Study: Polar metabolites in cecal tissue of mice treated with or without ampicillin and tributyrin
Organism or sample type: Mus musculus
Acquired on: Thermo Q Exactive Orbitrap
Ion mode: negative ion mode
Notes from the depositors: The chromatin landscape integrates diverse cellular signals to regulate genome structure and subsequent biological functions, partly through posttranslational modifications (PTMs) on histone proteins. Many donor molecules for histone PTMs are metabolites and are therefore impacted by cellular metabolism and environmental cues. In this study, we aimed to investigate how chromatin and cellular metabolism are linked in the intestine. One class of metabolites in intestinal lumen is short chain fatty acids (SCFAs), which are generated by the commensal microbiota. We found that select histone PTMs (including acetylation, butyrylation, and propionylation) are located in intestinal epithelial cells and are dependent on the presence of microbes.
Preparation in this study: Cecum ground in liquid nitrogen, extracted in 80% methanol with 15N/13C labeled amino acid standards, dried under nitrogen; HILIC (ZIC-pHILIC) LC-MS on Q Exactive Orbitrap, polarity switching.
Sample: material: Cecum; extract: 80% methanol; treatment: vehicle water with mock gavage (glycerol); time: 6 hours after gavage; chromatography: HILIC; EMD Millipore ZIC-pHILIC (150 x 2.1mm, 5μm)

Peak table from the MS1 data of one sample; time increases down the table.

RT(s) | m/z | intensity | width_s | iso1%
463 | 134.036 | 2.1e5 | 21 | -
463 | 122.036 | 2.0e5 | 10 | -
463 | 131.036 | 1.8e5 | 8 | -
463 | 171.068 | 1.7e5 | 8 | -
463 | 130.041 | 1.7e5 | 8 | -
463 | 163.063 | 1.7e5 | 8 | -
463 | 159.068 | 1.7e5 | 10 | -
463 | 157.052 | 1.6e5 | 10 | -
463 | 147.068 | 1.6e5 | 10 | -
463 | 186.078 | 1.4e5 | 8 | -
463 | 108.020 | 1.2e5 | 25 | -
463 | 134.072 | 1.2e5 | 6 | -
463 | 149.047 | 9.6e4 | 8 | -
463 | 121.041 | 9.2e4 | 8 | -
463 | 116.025 | 8.5e4 | 8 | -
463 | 144.057 | 8.4e4 | 8 | -
463 | 198.078 | 8.3e4 | 8 | -
463 | 98.036 | 8.0e4 | 21 | -
463 | 172.063 | 7.9e4 | 8 | -
463 | 146.072 | 7.6e4 | 8 | -
463 | 161.083 | 5.6e4 | 8 | -
463 | 162.078 | 5.1e4 | 8 | -
463 | 160.063 | 5.0e4 | 8 | -
463 | 146.036 | 4.8e4 | 10 | -
463 | 133.041 | 4.8e4 | 6 | -
463 | 60.979 | 4.8e4 | 8 | -
463 | 164.047 | 4.7e4 | 10 | -
463 | 190.073 | 4.7e4 | 25 | -
463 | 183.067 | 4.7e4 | 15 | -
463 | 158.072 | 4.5e4 | 6 | -
463 | 119.062 | 4.4e4 | 8 | -
463 | 104.026 | 4.3e4 | 10 | -
463 | 152.047 | 4.2e4 | 25 | -
463 | 119.025 | 4.2e4 | 10 | -
463 | 160.052 | 4.1e4 | 8 | -
463 | 185.083 | 4.1e4 | 12 | -
463 | 79.957 | 3.8e4 | 8 | -
463 | 216.089 | 3.7e4 | 8 | -
463 | 166.062 | 3.4e4 | 25 | -
465 | 115.004 | 2.6e5 | 12 | -
465 | 111.009 | 1.9e5 | 44 | -
465 | 294.993 | 3.9e4 | 29 | -
467 | 61.008 | 1.5e5 | 10 | -
467 | 135.066 | 8.2e4 | 15 | -
467 | 251.056 | 6.0e4 | 15 | -
469 | 115.040 | 3.0e5 | 21 | -
469 | 60.978 | 1.5e5 | 6 | -
469 | 181.072 | 1.0e5 | 19 | -
469 | 60.931 | 4.2e4 | 19 | -
469 | 61.024 | 3.5e4 | 31 | -
471 | 101.025 | 1.9e5 | 29 | -
471 | 112.972 | 5.5e4 | 29 | -
471 | 100.041 | 4.3e4 | 59 | -
471 | 138.056 | 4.0e4 | 27 | -
471 | 135.056 | 3.8e4 | 10 | -
471 | 191.057 | 3.4e4 | 15 | -
473 | 97.030 | 5.0e4 | 40 | -
473 | 156.067 | 4.1e4 | 106 | -
473 | 165.019 | 4.1e4 | 23 | -
473 | 245.060 | 3.8e4 | 21 | -
473 | 464.171 | 3.4e4 | 13 | 17
474 | 355.046 | 1.6e5 | 15 | -
474 | 60.977 | 1.5e5 | 58 | -
474 | 61.008 | 1.3e5 | 15 | -
474 | 60.962 | 3.6e4 | 33 | -
476 | 72.993 | 2.2e5 | 21 | -
476 | 108.020 | 1.3e5 | 23 | -
476 | 110.958 | 1.2e5 | 23 | -
476 | 159.030 | 1.1e5 | 27 | -
476 | 108.040 | 5.1e4 | 21 | -
476 | 113.036 | 3.9e4 | 27 | -
476 | 94.041 | 3.5e4 | 19 | -
478 | 152.035 | 3.5e4 | 29 | -
478 | 211.084 | 3.4e4 | 25 | -
478 | 435.089 | 3.3e4 | 23 | -
479 | 482.146 | 1.9e5 | 15 | 18
480 | 84.951 | 3.9e5 | 25 | -
480 | 101.025 | 2.0e5 | 13 | -
480 | 122.025 | 1.9e5 | 23 | 9
480 | 315.124 | 7.5e4 | 15 | -
480 | 244.059 | 5.5e4 | 19 | -
480 | 112.017 | 5.0e4 | 12 | -
480 | 133.014 | 4.7e4 | 86 | -
481 | 442.079 | 8.7e4 | 27 | -
481 | 451.091 | 4.6e4 | 88 | -
481 | 559.194 | 3.6e4 | 13 | 23
482 | 327.024 | 3.4e5 | 19 | -
482 | 66.010 | 3.3e5 | 8 | -
482 | 68.014 | 3.2e5 | 17 | -
482 | 91.030 | 3.0e5 | 19 | -
482 | 279.039 | 3.0e5 | 19 | 15
482 | 87.009 | 2.1e5 | 122 | -
482 | 69.009 | 1.7e5 | 12 | -
482 | 200.057 | 1.4e5 | 17 | -
482 | 329.021 | 1.2e5 | 17 | -
482 | 93.009 | 9.0e4 | 8 | -
482 | 107.038 | 4.8e4 | 10 | -
482 | 103.004 | 4.8e4 | 19 | -
482 | 161.083 | 4.7e4 | 23 | -
482 | 59.025 | 4.7e4 | 17 | -
